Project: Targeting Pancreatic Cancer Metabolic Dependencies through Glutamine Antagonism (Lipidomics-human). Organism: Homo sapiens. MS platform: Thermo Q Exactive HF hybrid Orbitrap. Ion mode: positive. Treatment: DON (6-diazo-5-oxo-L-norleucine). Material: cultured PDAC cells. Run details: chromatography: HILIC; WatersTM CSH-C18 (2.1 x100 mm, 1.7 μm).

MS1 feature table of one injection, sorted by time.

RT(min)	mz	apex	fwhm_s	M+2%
6.92	404.2171	6.5e4	17	-
6.92	379.1383	6.3e4	16	-
6.92	578.1539	5.7e4	16	-
6.92	160.0968	5.6e4	14	-
6.92	121.5024	4.8e4	18	-
6.92	165.5782	4.3e4	11	-
6.92	121.4522	3.2e4	18	-
6.92	121.4985	3.1e4	9	-
6.92	95.0496	2.9e4	17	-
6.92	284.1334	2.7e4	50	-
6.92	108.0811	2.6e4	27	-
6.92	77.7136	2.5e4	16	-
6.95	152.1076	1.7e5	17	-
6.95	212.0388	1.6e5	14	-
6.95	236.0727	7.4e4	42	-
6.95	103.0742	7.1e4	17	-
6.95	199.1163	6.2e4	18	-
6.95	120.0974	5.5e4	17	-
6.95	121.4799	5.1e4	18	-
6.95	132.0811	4.8e4	33	-
6.95	657.2335	4.3e4	26	-
6.95	401.1203	4.3e4	11	-
6.95	270.3154	3.4e4	9	-
6.95	77.7156	3.1e4	26	-
6.95	255.0866	2.8e4	22	-
6.97	194.0846	1.5e5	122	-
6.97	77.7627	1.1e5	8	-
6.97	83.0611	8.9e4	57	-
6.97	119.7693	7.5e4	12	-
6.97	121.4256	6.0e4	8	-
6.97	148.0604	5.4e4	16	-
6.97	421.1370	5.0e4	29	-
6.97	213.0944	4.3e4	26	-
6.99	121.4481	1.4e5	11	-
6.99	220.0772	1.1e5	21	-
6.99	77.7180	8.6e4	15	-
6.99	121.5143	7.3e4	10	-
6.99	364.2684	4.0e4	5	-
6.99	118.0886	3.0e4	8	-
7.01	77.7298	9.2e4	6	-
7.01	212.0408	8.6e4	6	-
7.01	77.7522	8.2e4	18	-
7.01	121.4932	8.0e4	6	-
7.01	77.7529	5.3e4	15	-
7.01	121.4945	4.7e4	20	-
7.01	211.0538	4.5e4	10	-
7.01	77.7310	4.4e4	16	-
7.03	137.0458	1.5e5	17	-
7.03	121.4702	6.9e4	10	-
7.03	77.7187	5.8e4	15	-
7.03	262.1105	3.6e4	23	-
7.05	174.0761	7.0e4	16	-
7.05	244.0255	5.8e4	14	-
7.05	285.0520	3.2e4	10	-
7.05	201.0869	2.6e4	16	-
7.07	250.0428	4.6e4	13	-
7.09	86.0608	1.6e5	23	-
7.09	121.4907	6.9e4	5	-
7.09	121.4466	6.8e4	4	-
7.09	98.0718	3.0e4	27	-
7.11	228.0978	1.6e5	17	-
7.14	166.9803	1.2e5	21	-
7.14	123.9550	6.7e4	107	-
7.14	262.1646	5.6e4	21	-
7.14	162.9293	4.5e4	9	-
7.14	213.1233	4.1e4	44	-
7.14	96.9578	3.7e4	13	-
7.14	284.1964	3.6e4	19	-
7.14	202.9216	3.1e4	9	-
7.16	137.9841	3.6e4	11	-
7.18	121.4480	4.5e4	7	-
7.18	144.9277	3.4e4	12	-
7.18	183.0877	2.9e4	20	-
7.20	144.9508	3.2e4	67	-
7.23	86.1113	9.8e4	5	-
7.23	126.0664	6.0e4	49	-
7.23	251.0676	4.5e4	11	-
7.25	188.1282	6.0e4	16	-
7.25	125.0824	5.7e4	52	-
7.25	145.0137	2.6e4	48	-
7.25	216.0584	2.4e4	9	-
7.27	77.7547	3.8e4	7	-
7.27	77.7194	3.5e4	7	-
7.29	86.0823	2.2e5	7	-
7.29	183.1130	1.9e5	14	-
7.29	212.0382	1.1e5	15	-
7.29	329.1416	2.8e4	9	-
7.34	121.4934	6.6e4	9	-
7.34	77.7636	4.1e4	6	-
7.34	93.0408	3.3e4	80	-
7.34	77.7271	2.8e4	22	-
7.36	121.4695	9.1e4	13	-
7.36	133.1325	8.3e4	15	-
7.36	210.0793	5.8e4	9	-
7.36	183.1857	3.5e4	24	-
7.36	75.0319	2.6e4	30	-
7.38	154.0840	1.9e5	17	-
7.38	94.0657	1.5e5	34	-
7.38	121.4919	1.4e5	9	-
7.38	121.4467	1.4e5	8	-
